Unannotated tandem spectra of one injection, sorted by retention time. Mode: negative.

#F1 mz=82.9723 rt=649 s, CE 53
ProductMz;RelativeIntensity
51.941;862
52.989;959
53.965;869
73.507;999

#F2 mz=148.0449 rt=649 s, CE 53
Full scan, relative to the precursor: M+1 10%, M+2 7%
ProductMz;RelativeIntensity
52.054;474
73.749;489
91.991;999
114.891;588

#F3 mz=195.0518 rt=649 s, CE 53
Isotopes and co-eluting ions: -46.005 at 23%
ProductMz;RelativeIntensity
53.199;174
56.316;167
59.014;311
67.071;138
69.657;153
71.861;151
74.127;171
76.297;159
88.620;153
91.992;999
108.696;171
118.514;169
120.453;163

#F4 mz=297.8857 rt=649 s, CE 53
ProductMz;RelativeIntensity
91.989;999
107.010;566
120.954;758
249.236;707

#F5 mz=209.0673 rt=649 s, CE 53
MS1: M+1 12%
ProductMz;RelativeIntensity
66.804;637
72.799;644
79.097;656
85.414;995
88.236;763
89.411;715
90.429;766
91.991;999
116.476;707
120.181;662
166.755;740

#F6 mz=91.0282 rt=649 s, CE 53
ProductMz;RelativeIntensity
51.427;812
55.512;973
56.510;999
63.912;995

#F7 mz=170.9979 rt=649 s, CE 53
ProductMz;RelativeIntensity
50.123;100
57.228;81
80.966;999
91.992;148
101.414;104

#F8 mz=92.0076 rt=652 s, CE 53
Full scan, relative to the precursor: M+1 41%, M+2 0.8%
ProductMz;RelativeIntensity
56.909;870
58.075;886
66.995;930
78.082;999
87.972;928

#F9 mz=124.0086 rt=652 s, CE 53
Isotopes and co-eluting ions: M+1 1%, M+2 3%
ProductMz;RelativeIntensity
79.958;999
124.009;376

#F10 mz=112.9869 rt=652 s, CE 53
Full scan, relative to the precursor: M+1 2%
ProductMz;RelativeIntensity
62.068;16
68.996;999
91.989;23
91.994;17
112.987;49

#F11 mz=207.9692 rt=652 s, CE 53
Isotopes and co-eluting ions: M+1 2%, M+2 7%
ProductMz;RelativeIntensity
79.958;999
124.009;360

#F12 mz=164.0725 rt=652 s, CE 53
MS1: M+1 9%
ProductMz;RelativeIntensity
72.009;387
78.012;293
82.926;320
83.096;319
129.982;405
147.047;999
164.073;627

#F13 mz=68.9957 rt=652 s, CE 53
ProductMz;RelativeIntensity
51.448;999
51.888;844
53.079;898

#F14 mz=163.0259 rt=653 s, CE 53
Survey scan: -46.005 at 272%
ProductMz;RelativeIntensity
60.467;783
62.044;896
67.138;823
73.363;942
96.473;780
115.672;999
149.956;904

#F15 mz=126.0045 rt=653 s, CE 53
ProductMz;RelativeIntensity
81.954;999
81.962;126
126.005;305

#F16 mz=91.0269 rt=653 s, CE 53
ProductMz;RelativeIntensity
52.721;719
54.829;708
73.419;822
85.661;999

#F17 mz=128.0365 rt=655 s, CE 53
ProductMz;RelativeIntensity
83.953;345
83.958;397
91.992;300
128.037;999

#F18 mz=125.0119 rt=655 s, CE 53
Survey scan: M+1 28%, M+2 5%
ProductMz;RelativeIntensity
79.958;999
80.957;285
80.962;41
125.012;265

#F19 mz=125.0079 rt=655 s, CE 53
ProductMz;RelativeIntensity
79.958;999
80.957;300
80.962;39

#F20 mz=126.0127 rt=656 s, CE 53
ProductMz;RelativeIntensity
81.954;999
81.961;140
126.013;51

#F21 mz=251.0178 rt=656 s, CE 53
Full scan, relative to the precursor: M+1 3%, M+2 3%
ProductMz;RelativeIntensity
63.955;13
65.056;15
79.958;999
81.954;909
82.961;15
101.063;13
124.009;346
126.005;309
126.013;42
156.955;16
200.946;17
218.922;18

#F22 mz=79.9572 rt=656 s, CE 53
ProductMz;RelativeIntensity
57.743;73
62.059;77
64.424;87
65.743;80
79.958;999

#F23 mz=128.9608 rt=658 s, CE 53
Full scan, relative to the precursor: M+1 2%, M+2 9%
ProductMz;RelativeIntensity
57.376;362
74.002;439
77.528;388
84.944;999
88.004;460
98.344;498
104.298;427

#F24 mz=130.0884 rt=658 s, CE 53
ProductMz;RelativeIntensity
50.615;148
53.086;145
59.143;157
61.237;171
72.327;170
83.929;206
91.992;835
102.529;195
106.157;185
130.089;999

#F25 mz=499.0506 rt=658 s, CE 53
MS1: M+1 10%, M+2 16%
ProductMz;RelativeIntensity
79.958;999
80.966;11
106.982;17
124.009;650
249.023;41

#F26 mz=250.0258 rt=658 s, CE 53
ProductMz;RelativeIntensity
79.958;999
80.957;124
80.962;19
91.991;25
124.009;233
125.013;127

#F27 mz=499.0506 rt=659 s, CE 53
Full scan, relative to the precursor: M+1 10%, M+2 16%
ProductMz;RelativeIntensity
51.940;19
54.059;18
61.895;26
68.060;26
74.104;23
79.958;999
81.954;265
81.962;33
124.009;501
126.004;136
267.331;26
272.195;30
368.198;26
399.282;25
437.528;33

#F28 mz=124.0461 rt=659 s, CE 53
ProductMz;RelativeIntensity
79.958;999

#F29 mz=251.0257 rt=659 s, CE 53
ProductMz;RelativeIntensity
79.958;999
80.966;15
81.954;853
81.961;114
91.990;72
101.939;10
106.982;11
124.009;342
126.005;284
126.013;37
130.924;11
131.035;10
137.971;10
238.078;14

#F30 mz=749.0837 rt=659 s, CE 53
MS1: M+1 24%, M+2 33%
ProductMz;RelativeIntensity
60.077;15
79.958;999
91.993;91
106.982;34
119.151;17
124.009;870
149.064;24
245.194;18
334.866;17
423.491;18
536.777;20
536.858;21
569.790;19
649.970;21

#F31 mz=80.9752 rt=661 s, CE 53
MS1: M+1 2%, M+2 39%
ProductMz;RelativeIntensity
56.722;827
57.567;859
72.432;999
74.604;933
77.591;958

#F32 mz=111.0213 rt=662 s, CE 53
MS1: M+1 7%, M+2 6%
ProductMz;RelativeIntensity
51.089;107
53.356;108
86.145;120
91.991;297
111.022;999

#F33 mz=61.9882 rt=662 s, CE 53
ProductMz;RelativeIntensity
61.988;999

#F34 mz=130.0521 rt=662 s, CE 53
ProductMz;RelativeIntensity
71.014;188
98.887;157
128.037;323
130.052;999

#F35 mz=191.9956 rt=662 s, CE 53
ProductMz;RelativeIntensity
57.081;29
63.005;32
79.958;999
91.993;69
92.999;40
124.009;358
146.113;38

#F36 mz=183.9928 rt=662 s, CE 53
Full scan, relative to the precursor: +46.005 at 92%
ProductMz;RelativeIntensity
60.970;95
63.920;90
68.996;999
69.999;500
74.017;100
112.987;139
113.990;281

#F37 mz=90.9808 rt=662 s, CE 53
ProductMz;RelativeIntensity
52.878;902
57.633;859
65.531;999

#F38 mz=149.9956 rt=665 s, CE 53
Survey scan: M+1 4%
ProductMz;RelativeIntensity
53.421;314
62.553;309
64.788;428
65.283;316
88.948;319
149.996;999

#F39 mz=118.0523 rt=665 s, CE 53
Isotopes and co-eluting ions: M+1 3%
ProductMz;RelativeIntensity
72.009;477
74.025;999
98.082;34
100.014;33
118.052;319

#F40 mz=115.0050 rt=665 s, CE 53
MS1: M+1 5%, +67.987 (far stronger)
ProductMz;RelativeIntensity
61.834;466
65.750;505
67.347;441
69.979;450
71.014;869
85.441;524
91.990;999
101.816;526
104.811;646

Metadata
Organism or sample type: Mus musculus
Instrument: Thermo Q Exactive Orbitrap
Preparation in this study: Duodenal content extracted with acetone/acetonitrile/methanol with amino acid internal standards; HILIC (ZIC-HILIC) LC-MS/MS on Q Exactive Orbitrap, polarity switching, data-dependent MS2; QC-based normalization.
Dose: 3 µg per mouse
Treatment: intracerebroventricular leptin
Material: duodenum intestinal content
Time: 4 h after injection
Sample: treatment group: Leptin
Project: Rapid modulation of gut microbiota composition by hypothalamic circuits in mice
